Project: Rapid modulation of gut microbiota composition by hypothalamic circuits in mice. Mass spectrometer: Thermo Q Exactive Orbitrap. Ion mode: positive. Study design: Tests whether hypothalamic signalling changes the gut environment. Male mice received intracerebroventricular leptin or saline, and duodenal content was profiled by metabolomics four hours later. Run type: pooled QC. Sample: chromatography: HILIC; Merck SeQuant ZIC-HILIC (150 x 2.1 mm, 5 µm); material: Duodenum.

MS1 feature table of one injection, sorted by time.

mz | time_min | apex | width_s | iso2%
347.138 | 2.90 | 1.6e5 | 10 | -
163.055 | 2.90 | 1.5e5 | 16 | -
116.053 | 2.90 | 1.5e5 | 16 | -
114.037 | 2.90 | 1.4e5 | 13 | -
431.231 | 2.90 | 1.2e5 | 13 | -
165.062 | 2.90 | 1.1e5 | 13 | -
122.027 | 2.90 | 9.7e4 | 16 | -
228.123 | 2.90 | 8.5e4 | 13 | -
72.044 | 2.90 | 3.7e4 | 49 | -
482.293 | 2.95 | 1.3e6 | 20 | -
326.134 | 2.95 | 3.4e5 | 16 | -
371.192 | 2.95 | 2.7e5 | 13 | -
675.333 | 2.95 | 2.3e5 | 16 | -
203.102 | 2.95 | 1.9e5 | 16 | -
382.440 | 2.95 | 1.5e5 | 10 | -
108.081 | 2.95 | 1.2e5 | 26 | -
162.113 | 2.95 | 1.1e5 | 20 | -
178.123 | 2.95 | 4.3e4 | 75 | -
83.062 | 3.01 | 7.4e5 | 56 | -
233.113 | 3.01 | 6.0e5 | 16 | -
215.102 | 3.01 | 4.4e5 | 16 | -
210.149 | 3.01 | 4.0e5 | 16 | -
272.160 | 3.01 | 4.0e5 | 16 | -
120.065 | 3.01 | 3.5e5 | 23 | -
343.197 | 3.01 | 2.6e5 | 32 | -
147.076 | 3.01 | 1.7e5 | 19 | -
263.069 | 3.01 | 1.4e5 | 13 | -
460.218 | 3.01 | 7.4e4 | 13 | -
243.133 | 3.01 | 6.6e4 | 32 | -
208.060 | 3.06 | 6.3e5 | 13 | -
83.058 | 3.06 | 6.1e5 | 49 | -
83.040 | 3.06 | 2.8e5 | 52 | -
317.189 | 3.06 | 2.6e5 | 19 | -
286.176 | 3.06 | 2.4e5 | 16 | -
126.055 | 3.06 | 1.6e5 | 16 | -
375.129 | 3.06 | 1.6e5 | 13 | -
208.154 | 3.06 | 1.1e5 | 35 | -
458.260 | 3.06 | 8.4e4 | 10 | -
520.275 | 3.06 | 7.8e4 | 23 | -
198.076 | 3.06 | 7.6e4 | 19 | -
448.217 | 3.06 | 5.5e4 | 13 | -
86.023 | 3.06 | 4.5e4 | 72 | -
195.088 | 3.06 | 4.0e4 | 46 | -
360.362 | 3.11 | 1.4e6 | 10 | -
102.091 | 3.11 | 8.4e5 | 19 | -
84.057 | 3.11 | 7.8e5 | 23 | -
60.045 | 3.11 | 4.2e5 | 26 | -
83.081 | 3.11 | 3.7e5 | 13 | -
83.064 | 3.11 | 3.4e5 | 13 | -
83.066 | 3.11 | 1.3e5 | 19 | -
101.071 | 3.11 | 1.0e5 | 42 | -
264.053 | 3.11 | 8.4e4 | 16 | -
96.057 | 3.11 | 7.8e4 | 124 | -
150.128 | 3.11 | 4.6e4 | 29 | -
181.072 | 3.11 | 4.6e4 | 26 | -
152.058 | 3.11 | 3.6e4 | 84 | -
272.123 | 3.11 | 3.5e4 | 16 | -
76.074 | 3.17 | 1.3e6 | 10 | -
134.095 | 3.17 | 9.9e5 | 10 | -
91.051 | 3.17 | 9.3e5 | 10 | -
61.040 | 3.17 | 3.6e5 | 118 | -
67.042 | 3.17 | 3.4e5 | 68 | -
92.002 | 3.17 | 1.8e5 | 26 | -
616.329 | 3.17 | 1.2e5 | 19 | -
82.053 | 3.17 | 1.1e5 | 39 | -
157.097 | 3.17 | 1.1e5 | 19 | -
192.032 | 3.17 | 8.3e4 | 13 | -
147.984 | 3.17 | 8.3e4 | 45 | -
138.049 | 3.17 | 8.1e4 | 16 | -
537.299 | 3.17 | 7.8e4 | 16 | -
212.139 | 3.17 | 6.8e4 | 39 | -
158.081 | 3.17 | 6.1e4 | 23 | -
209.138 | 3.17 | 5.2e4 | 55 | -
124.087 | 3.17 | 4.7e4 | 143 | -
164.107 | 3.17 | 4.5e4 | 26 | -
148.097 | 3.17 | 3.9e4 | 36 | -
496.272 | 3.22 | 1.3e6 | 23 | -
375.187 | 3.22 | 8.8e5 | 13 | -
496.309 | 3.22 | 7.4e5 | 19 | -
83.058 | 3.22 | 5.5e5 | 39 | -
79.029 | 3.22 | 5.0e5 | 110 | -
288.155 | 3.22 | 1.3e5 | 16 | -
416.227 | 3.28 | 1.6e5 | 39 | -
298.346 | 3.33 | 3.0e5 | 13 | -
240.069 | 3.33 | 2.0e5 | 16 | -
152.070 | 3.33 | 1.7e5 | 13 | -
252.159 | 3.33 | 5.7e4 | 26 | -
110.054 | 3.33 | 4.0e4 | 52 | -
515.315 | 3.38 | 1.5e6 | 13 | -
100.076 | 3.38 | 1.4e6 | 39 | -
72.081 | 3.38 | 4.6e5 | 52 | -
103.063 | 3.38 | 4.2e5 | 13 | -
529.294 | 3.38 | 2.8e5 | 13 | -
560.336 | 3.38 | 2.7e5 | 13 | -
480.277 | 3.38 | 2.7e5 | 13 | -
742.538 | 3.38 | 1.6e5 | 29 | -
527.369 | 3.38 | 1.2e5 | 13 | -
510.343 | 3.38 | 9.3e4 | 13 | -
462.266 | 3.38 | 6.8e4 | 16 | -
226.159 | 3.38 | 5.6e4 | 16 | -
153.102 | 3.38 | 5.4e4 | 147 | -
165.139 | 3.38 | 5.1e4 | 13 | -
125.076 | 3.38 | 4.9e4 | 23 | -
372.310 | 3.38 | 4.6e4 | 75 | -
120.102 | 3.38 | 4.1e4 | 134 | -
251.185 | 3.38 | 3.6e4 | 68 | -
170.117 | 3.44 | 1.6e6 | 13 | -
320.127 | 3.44 | 8.2e5 | 13 | -
224.083 | 3.44 | 6.9e5 | 13 | -
357.213 | 3.44 | 3.3e5 | 16 | -
714.506 | 3.44 | 2.3e5 | 29 | -
210.149 | 3.44 | 1.9e5 | 16 | -
113.071 | 3.44 | 1.6e5 | 16 | -
698.353 | 3.44 | 1.3e5 | 32 | -
401.203 | 3.44 | 1.3e5 | 13 | -
303.173 | 3.44 | 1.2e5 | 16 | -
227.102 | 3.44 | 1.1e5 | 45 | -
397.244 | 3.44 | 1.1e5 | 32 | -
716.521 | 3.44 | 1.0e5 | 32 | -
396.310 | 3.44 | 8.8e4 | 13 | -
290.154 | 3.44 | 7.9e4 | 20 | -
700.335 | 3.44 | 4.8e4 | 13 | -
357.176 | 3.44 | 4.6e4 | 19 | -
80.037 | 3.44 | 4.4e4 | 167 | -
165.102 | 3.44 | 3.8e4 | 72 | -
423.198 | 3.49 | 1.6e6 | 19 | 8
240.036 | 3.49 | 7.4e5 | 16 | 11
190.071 | 3.49 | 5.8e5 | 16 | -
486.233 | 3.49 | 4.7e5 | 13 | -
283.103 | 3.49 | 4.0e5 | 23 | -
134.027 | 3.49 | 1.1e5 | 20 | -
208.064 | 3.49 | 9.1e4 | 13 | -
83.050 | 3.49 | 4.1e4 | 55 | -
139.050 | 3.54 | 1.7e6 | 16 | -
366.336 | 3.54 | 1.7e6 | 13 | -
368.352 | 3.54 | 1.2e6 | 13 | -
370.368 | 3.54 | 4.3e5 | 16 | -
272.124 | 3.54 | 3.3e5 | 16 | -
104.053 | 3.54 | 3.0e5 | 20 | -
240.159 | 3.54 | 2.2e5 | 13 | -
126.066 | 3.54 | 2.1e5 | 16 | -
176.037 | 3.54 | 2.0e5 | 16 | -
148.060 | 3.54 | 2.0e5 | 13 | -
244.129 | 3.54 | 7.8e4 | 13 | -
373.208 | 3.54 | 7.7e4 | 16 | -
431.249 | 3.54 | 6.4e4 | 20 | -
348.326 | 3.54 | 3.8e4 | 19 | -
71.060 | 3.54 | 3.4e4 | 62 | -
180.138 | 3.60 | 4.4e5 | 20 | -
320.294 | 3.60 | 3.1e5 | 13 | -
256.263 | 3.60 | 2.6e5 | 13 | -
367.237 | 3.60 | 1.5e5 | 10 | -
364.320 | 3.60 | 1.4e5 | 20 | -
395.167 | 3.60 | 1.2e5 | 13 | -
207.185 | 3.60 | 9.0e4 | 16 | -
81.064 | 3.60 | 5.1e4 | 215 | -
226.144 | 3.60 | 4.7e4 | 13 | -
521.511 | 3.60 | 3.8e4 | 36 | -
258.279 | 3.65 | 1.3e6 | 13 | -
353.083 | 3.65 | 1.3e6 | 16 | -
482.293 | 3.65 | 7.4e5 | 55 | -
84.057 | 3.65 | 5.7e5 | 29 | -
86.060 | 3.65 | 4.7e5 | 140 | -
140.070 | 3.65 | 3.8e5 | 13 | -
60.045 | 3.65 | 3.7e5 | 26 | -
454.265 | 3.65 | 3.3e5 | 16 | -
371.228 | 3.65 | 3.2e5 | 42 | -
343.197 | 3.65 | 3.0e5 | 13 | -
358.331 | 3.65 | 2.3e5 | 20 | -
83.081 | 3.65 | 2.2e5 | 23 | -
331.161 | 3.65 | 1.7e5 | 20 | -
393.151 | 3.65 | 1.6e5 | 13 | -
228.196 | 3.65 | 1.3e5 | 55 | -
240.123 | 3.65 | 1.3e5 | 16 | -
486.292 | 3.65 | 1.1e5 | 16 | -
286.139 | 3.65 | 9.4e4 | 20 | -
302.171 | 3.65 | 9.4e4 | 20 | -
193.170 | 3.65 | 9.1e4 | 20 | -
100.112 | 3.65 | 8.8e4 | 180 | -
148.091 | 3.65 | 8.1e4 | 13 | -
759.434 | 3.65 | 8.0e4 | 16 | -
272.113 | 3.65 | 7.4e4 | 13 | -
150.055 | 3.65 | 7.3e4 | 49 | -
276.101 | 3.65 | 5.9e4 | 29 | -
350.137 | 3.65 | 5.9e4 | 26 | -
199.180 | 3.65 | 4.5e4 | 127 | -
105.953 | 3.65 | 4.4e4 | 62 | -
534.328 | 3.65 | 4.3e4 | 42 | -
310.310 | 3.65 | 4.2e4 | 68 | -
231.170 | 3.65 | 4.1e4 | 32 | -
475.239 | 3.65 | 3.9e4 | 23 | -
169.069 | 3.65 | 3.8e4 | 23 | -
72.044 | 3.65 | 3.8e4 | 55 | -
136.076 | 3.65 | 3.6e4 | 29 | -
548.324 | 3.65 | 3.5e4 | 29 | -
146.980 | 3.71 | 1.3e6 | 46 | -
125.096 | 3.71 | 1.0e6 | 16 | -
647.339 | 3.71 | 7.9e5 | 16 | 10
234.079 | 3.71 | 5.5e5 | 16 | -
115.050 | 3.71 | 5.2e5 | 13 | -
257.113 | 3.71 | 4.7e5 | 13 | -
690.506 | 3.71 | 3.8e5 | 29 | 13
131.016 | 3.71 | 3.7e5 | 20 | -
718.538 | 3.71 | 3.2e5 | 32 | 12
154.122 | 3.71 | 2.5e5 | 16 | -
144.065 | 3.71 | 2.5e5 | 42 | -
194.117 | 3.71 | 2.1e5 | 19 | -
154.045 | 3.71 | 1.2e5 | 16 | -
149.040 | 3.71 | 1.0e5 | 16 | -
102.037 | 3.71 | 9.7e4 | 13 | -
512.267 | 3.71 | 8.2e4 | 20 | -
189.069 | 3.71 | 8.2e4 | 10 | -
251.106 | 3.71 | 7.9e4 | 13 | -
369.215 | 3.71 | 7.3e4 | 16 | -
110.060 | 3.71 | 6.2e4 | 20 | -
470.296 | 3.71 | 5.9e4 | 13 | -
151.046 | 3.71 | 5.7e4 | 16 | -
138.055 | 3.71 | 5.2e4 | 13 | -
348.187 | 3.71 | 5.1e4 | 16 | -
717.524 | 3.71 | 4.8e4 | 26 | -
158.118 | 3.71 | 4.6e4 | 134 | -
117.066 | 3.71 | 4.3e4 | 19 | -
684.337 | 3.71 | 4.2e4 | 29 | -
330.279 | 3.71 | 4.2e4 | 55 | -
245.186 | 3.71 | 3.7e4 | 49 | -
175.108 | 3.71 | 3.5e4 | 23 | -
420.331 | 3.71 | 3.3e4 | 36 | -
97.040 | 3.71 | 3.3e4 | 32 | -
444.244 | 3.71 | 3.3e4 | 23 | -
135.079 | 3.71 | 3.3e4 | 49 | -
414.372 | 3.76 | 1.5e6 | 13 | -
221.110 | 3.76 | 9.8e5 | 13 | -
426.372 | 3.76 | 4.5e5 | 16 | -
289.227 | 3.76 | 3.1e5 | 13 | -
442.368 | 3.76 | 1.8e5 | 16 | -
144.175 | 3.76 | 1.4e5 | 16 | -
81.047 | 3.76 | 1.1e5 | 46 | -
387.223 | 3.76 | 1.0e5 | 29 | -
401.239 | 3.76 | 4.5e4 | 46 | -
147.995 | 3.76 | 4.3e4 | 29 | -
83.051 | 3.76 | 4.0e4 | 65 | -
464.282 | 3.82 | 8.8e5 | 52 | -
306.111 | 3.82 | 5.5e5 | 19 | -
446.224 | 3.82 | 4.7e5 | 16 | -
286.176 | 3.82 | 2.3e5 | 16 | -
412.357 | 3.82 | 1.9e5 | 19 | -
152.107 | 3.82 | 1.8e5 | 23 | -
428.352 | 3.82 | 1.7e5 | 13 | -
498.324 | 3.82 | 1.4e5 | 16 | -
533.325 | 3.82 | 1.3e5 | 42 | -
316.186 | 3.82 | 1.2e5 | 16 | -
463.252 | 3.82 | 8.6e4 | 16 | -
176.113 | 3.82 | 6.7e4 | 166 | -
227.154 | 3.82 | 6.3e4 | 13 | -
393.223 | 3.82 | 5.2e4 | 10 | -
497.303 | 3.82 | 5.0e4 | 13 | -
503.302 | 3.82 | 4.9e4 | 33 | -
132.066 | 3.82 | 4.4e4 | 36 | -
425.337 | 3.82 | 3.9e4 | 55 | -
222.149 | 3.82 | 3.7e4 | 42 | -
182.190 | 3.87 | 1.2e6 | 13 | -
416.388 | 3.87 | 5.3e5 | 10 | -
83.058 | 3.87 | 5.2e5 | 52 | -
232.181 | 3.87 | 4.6e5 | 13 | -
60.045 | 3.87 | 4.0e5 | 19 | -
402.198 | 3.87 | 1.8e5 | 13 | -
326.207 | 3.87 | 1.6e5 | 16 | -
440.250 | 3.87 | 8.3e4 | 19 | -
442.229 | 3.87 | 7.8e4 | 19 | -
179.154 | 3.87 | 6.8e4 | 19 | -
316.150 | 3.87 | 6.0e4 | 19 | -
183.076 | 3.87 | 6.0e4 | 19 | -
196.133 | 3.87 | 5.2e4 | 32 | -
220.169 | 3.87 | 4.4e4 | 13 | -
517.264 | 3.87 | 3.9e4 | 23 | -
349.248 | 3.92 | 7.8e4 | 16 | -
205.170 | 3.92 | 6.8e4 | 13 | -
196.108 | 3.92 | 5.9e4 | 16 | -
172.206 | 3.92 | 5.7e4 | 13 | -
164.143 | 3.92 | 4.0e4 | 16 | -
195.113 | 3.92 | 3.4e4 | 19 | -
220.100 | 3.98 | 2.8e5 | 29 | -
372.347 | 3.98 | 2.1e5 | 19 | -
517.362 | 3.98 | 1.3e5 | 29 | -
403.164 | 3.98 | 9.3e4 | 19 | -
442.266 | 3.98 | 5.8e4 | 39 | -
335.232 | 3.98 | 5.4e4 | 23 | -
587.340 | 3.98 | 4.7e4 | 13 | -
176.143 | 3.98 | 4.5e4 | 13 | -
83.070 | 3.98 | 4.0e4 | 42 | -
81.065 | 3.98 | 3.9e4 | 39 | -
580.243 | 4.03 | 1.8e5 | 19 | -
545.293 | 4.03 | 1.7e5 | 13 | -
211.108 | 4.03 | 9.2e4 | 16 | -
414.234 | 4.03 | 8.6e4 | 26 | -
562.319 | 4.03 | 7.9e4 | 13 | -
100.039 | 4.03 | 7.8e4 | 239 | -
218.165 | 4.03 | 7.5e4 | 10 | -
384.186 | 4.03 | 5.9e4 | 19 | -
249.053 | 4.03 | 5.3e4 | 33 | -
213.122 | 4.03 | 5.2e4 | 13 | -
129.331 | 4.03 | 5.2e4 | 39 | -
526.264 | 4.03 | 5.1e4 | 16 | -
236.201 | 4.03 | 4.4e4 | 26 | -
189.123 | 4.03 | 4.0e4 | 62 | -
125.107 | 4.03 | 3.6e4 | 26 | -
122.096 | 4.09 | 8.5e5 | 49 | -
196.112 | 4.09 | 2.9e5 | 13 | -
222.185 | 4.09 | 1.9e5 | 19 | -
186.222 | 4.09 | 1.8e5 | 23 | -
358.331 | 4.09 | 1.5e5 | 16 | -
227.139 | 4.09 | 9.4e4 | 26 | -
180.138 | 4.14 | 2.9e5 | 16 | -
191.154 | 4.14 | 1.3e5 | 16 | -
142.159 | 4.14 | 1.3e5 | 10 | -
243.149 | 4.14 | 9.2e4 | 10 | -
165.139 | 4.14 | 8.9e4 | 23 | -
601.318 | 4.14 | 8.9e4 | 16 | -
184.112 | 4.14 | 6.6e4 | 16 | -
95.057 | 4.14 | 4.6e4 | 29 | -
329.181 | 4.14 | 4.5e4 | 16 | -
310.059 | 4.14 | 4.0e4 | 16 | -
534.357 | 4.14 | 4.0e4 | 29 | -
188.201 | 4.19 | 3.3e5 | 13 | -
446.399 | 4.19 | 2.5e5 | 13 | -
129.139 | 4.19 | 1.9e5 | 13 | -
104.053 | 4.19 | 1.5e5 | 13 | -
162.128 | 4.19 | 1.3e5 | 16 | -
503.315 | 4.19 | 9.5e4 | 26 | -
444.383 | 4.25 | 8.4e5 | 16 | -
312.191 | 4.25 | 7.2e5 | 20 | -
414.336 | 4.25 | 3.3e5 | 13 | -
83.040 | 4.25 | 2.2e5 | 55 | -
375.187 | 4.25 | 1.4e5 | 16 | -
240.195 | 4.25 | 1.2e5 | 13 | -
496.326 | 4.25 | 1.1e5 | 20 | -
387.187 | 4.25 | 1.0e5 | 20 | -
229.118 | 4.25 | 9.6e4 | 20 | -
247.129 | 4.25 | 8.2e4 | 20 | -
208.169 | 4.25 | 8.0e4 | 10 | -
204.149 | 4.25 | 7.3e4 | 16 | -
513.352 | 4.25 | 6.8e4 | 16 | -
359.192 | 4.25 | 5.4e4 | 20 | -
187.123 | 4.25 | 5.3e4 | 19 | -
178.123 | 4.25 | 4.9e4 | 55 | -
170.096 | 4.25 | 4.2e4 | 26 | -
102.091 | 4.30 | 6.8e5 | 65 | -
515.315 | 4.30 | 6.4e5 | 42 | -
496.272 | 4.30 | 4.3e5 | 16 | -
514.283 | 4.30 | 3.5e5 | 16 | -
442.367 | 4.30 | 2.3e5 | 16 | -
158.100 | 4.30 | 1.9e5 | 13 | -
226.143 | 4.30 | 1.6e5 | 16 | -
661.318 | 4.30 | 1.2e5 | 16 | -
261.108 | 4.30 | 1.1e5 | 16 | -
332.298 | 4.30 | 7.0e4 | 13 | -
230.248 | 4.30 | 6.7e4 | 13 | -
239.139 | 4.30 | 5.2e4 | 16 | -
132.826 | 4.30 | 4.4e4 | 13 | -
148.060 | 4.30 | 4.3e4 | 13 | -
177.139 | 4.30 | 4.2e4 | 20 | -
226.165 | 4.30 | 3.6e4 | 42 | -
180.102 | 4.30 | 3.5e4 | 65 | -
534.308 | 4.36 | 4.0e5 | 13 | -
104.107 | 4.36 | 2.8e5 | 23 | -
320.160 | 4.36 | 1.8e5 | 16 | -
781.379 | 4.36 | 1.5e5 | 13 | -
767.400 | 4.36 | 1.4e5 | 13 | -
219.097 | 4.36 | 1.3e5 | 13 | -
284.294 | 4.36 | 1.2e5 | 13 | -
417.234 | 4.36 | 5.1e4 | 13 | -
440.351 | 4.36 | 5.1e4 | 16 | -
478.261 | 4.36 | 4.9e4 | 39 | -
110.020 | 4.36 | 4.4e4 | 62 | -
526.286 | 4.36 | 3.8e4 | 26 | -
184.133 | 4.36 | 3.4e4 | 26 | -
138.042 | 4.41 | 4.8e5 | 10 | -
155.107 | 4.41 | 2.6e5 | 13 | -
513.299 | 4.41 | 1.8e5 | 16 | -
269.100 | 4.41 | 1.7e5 | 23 | -
163.123 | 4.41 | 1.1e5 | 16 | -
67.025 | 4.41 | 4.2e4 | 13 | -
160.169 | 4.47 | 6.1e5 | 19 | -
636.342 | 4.47 | 6.0e5 | 19 | -
404.142 | 4.47 | 4.9e5 | 10 | -
372.346 | 4.47 | 3.2e5 | 20 | -
361.171 | 4.47 | 2.3e5 | 23 | -
312.130 | 4.47 | 2.3e5 | 16 | -
792.575 | 4.47 | 2.3e5 | 23 | -
174.102 | 4.47 | 2.1e5 | 26 | -
166.072 | 4.47 | 1.9e5 | 23 | -
92.002 | 4.47 | 1.7e5 | 13 | -
121.040 | 4.47 | 1.6e5 | 13 | -
357.213 | 4.47 | 1.6e5 | 13 | -
290.134 | 4.47 | 1.3e5 | 26 | -
573.356 | 4.47 | 1.2e5 | 16 | -
180.088 | 4.47 | 8.8e4 | 26 | -
197.092 | 4.47 | 8.6e4 | 19 | -
170.074 | 4.47 | 7.6e4 | 13 | -
324.289 | 4.47 | 7.4e4 | 30 | -
